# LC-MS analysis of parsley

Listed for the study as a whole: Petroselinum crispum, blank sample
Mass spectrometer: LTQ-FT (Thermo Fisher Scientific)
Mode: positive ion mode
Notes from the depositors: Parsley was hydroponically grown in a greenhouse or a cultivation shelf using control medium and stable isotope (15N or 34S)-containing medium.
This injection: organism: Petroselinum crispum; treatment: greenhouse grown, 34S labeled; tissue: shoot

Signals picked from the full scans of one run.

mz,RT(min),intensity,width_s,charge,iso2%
477.6063,75.79,6.4e4,22,2,-
592.1489,75.79,5.7e4,22,2,-
622.6341,75.79,2.5e4,18,2,-
469.6199,75.79,2.4e4,14,2,-
1105.0177,75.79,2.3e4,28,-,-
600.1352,75.82,1.0e5,18,2,-
509.2572,75.82,8.9e4,16,1,-
735.1912,75.82,7.2e4,22,2,-
581.6018,75.82,4.7e4,27,-,-
487.2753,75.82,4.1e4,22,-,-
526.2010,75.82,3.9e4,20,-,-
650.0228,75.82,3.8e4,22,-,-
736.6917,75.82,3.1e4,28,-,-
1381.2503,75.82,2.9e4,32,-,-
525.2312,75.85,9.5e4,18,1,19
505.2995,75.85,4.9e4,24,-,-
665.3510,75.85,4.9e4,42,1,-
517.1858,75.85,3.4e4,19,1,-
220.1686,75.85,3.1e4,9,1,-
690.6489,75.85,2.8e4,22,-,-
480.4618,75.85,2.4e4,34,-,-
328.1178,75.85,2.4e4,22,-,-
469.2647,75.88,1.0e5,21,1,7
526.2326,75.88,5.5e4,19,-,-
661.3989,75.88,5.4e4,50,-,-
650.0477,75.88,4.5e4,11,-,-
591.2054,75.88,3.7e4,26,-,-
613.9366,75.88,3.5e4,10,-,-
736.7155,75.88,3.1e4,13,-,-
203.0334,75.88,2.3e4,8,-,-
442.0372,75.88,2.1e4,17,-,-
535.1962,75.92,1.1e5,17,1,8
581.6169,75.92,3.8e4,40,-,-
526.2254,75.92,3.6e4,26,1,-
183.0861,75.92,3.5e4,30,-,-
650.0381,75.92,3.0e4,18,-,-
690.6645,75.92,2.4e4,48,-,-
552.5358,75.92,2.3e4,46,-,-
613.9093,75.95,3.4e4,26,-,-
480.4549,75.95,3.2e4,10,-,-
552.5246,75.95,2.7e4,21,-,-
442.0208,75.95,2.2e4,22,-,-
681.3246,75.98,3.7e4,52,1,-
220.1695,76.01,9.6e4,17,-,-
581.6325,76.01,3.3e4,10,-,-
650.0591,76.01,2.8e4,18,-,-
678.4059,76.01,2.2e4,52,-,-
480.4808,76.01,2.1e4,12,-,-
607.3477,76.05,9.1e4,52,1,7
625.3582,76.05,4.9e4,56,-,-
449.2534,76.18,2.5e4,17,-,-
461.2743,76.25,5.0e4,18,1,21
183.0859,76.25,2.8e4,38,-,-
581.6109,76.25,2.5e4,24,-,-
425.2384,76.29,9.9e4,20,1,8
481.2050,76.29,2.7e4,20,1,15
465.2310,76.29,2.4e4,22,-,-
679.3897,76.32,9.0e4,16,1,-
443.2490,76.32,4.5e4,20,1,-
661.3795,76.39,2.2e4,18,1,-
650.0403,76.49,2.5e4,12,-,-
613.9259,76.52,2.1e4,14,-,-
526.2209,76.55,2.7e4,27,-,-
220.1666,76.59,4.2e4,16,1,26
480.4551,76.59,2.5e4,18,-,-
650.0241,76.62,3.1e4,22,-,-
690.6456,76.62,2.7e4,16,-,-
736.6871,76.62,2.3e4,18,-,-
1105.0113,76.62,2.2e4,20,-,-
480.4593,76.62,2.2e4,22,-,-
581.6027,76.65,3.2e4,18,-,-
526.2131,76.65,3.1e4,18,-,-
613.9129,76.65,2.6e4,18,-,-
526.2072,76.69,3.6e4,22,-,-
650.0175,76.69,3.5e4,20,-,-
261.1960,76.69,3.2e4,20,-,-
613.9065,76.69,2.9e4,24,-,-
581.5966,76.72,4.1e4,18,-,-
552.5173,76.72,2.3e4,24,-,-
381.2120,76.75,4.8e4,24,1,-
399.2227,76.75,3.5e4,22,1,-
183.0863,76.82,2.6e4,14,-,-
186.1846,77.09,3.5e4,19,-,-
186.1850,77.20,4.3e4,22,1,-
372.2230,77.38,6.3e4,21,1,7
489.2844,77.38,4.5e4,26,1,-
355.1965,77.38,2.7e4,18,1,-
183.0863,77.63,4.3e4,65,-,-
183.0858,77.63,2.9e4,78,-,-
1107.0759,77.63,2.6e4,24,2,-
1469.4216,77.67,7.2e4,24,3,-
1102.7613,77.67,3.6e4,24,1,-
253.0858,77.67,3.0e4,76,-,-
1481.7773,77.67,2.5e4,22,-,-
1106.8259,77.67,2.1e4,22,2,-
1481.4416,77.71,2.9e4,22,-,-
1475.0987,77.71,2.4e4,22,3,-
1481.1081,77.71,2.4e4,22,1,-
273.1960,77.89,9.7e4,24,1,-
696.4162,77.89,5.1e4,17,1,7
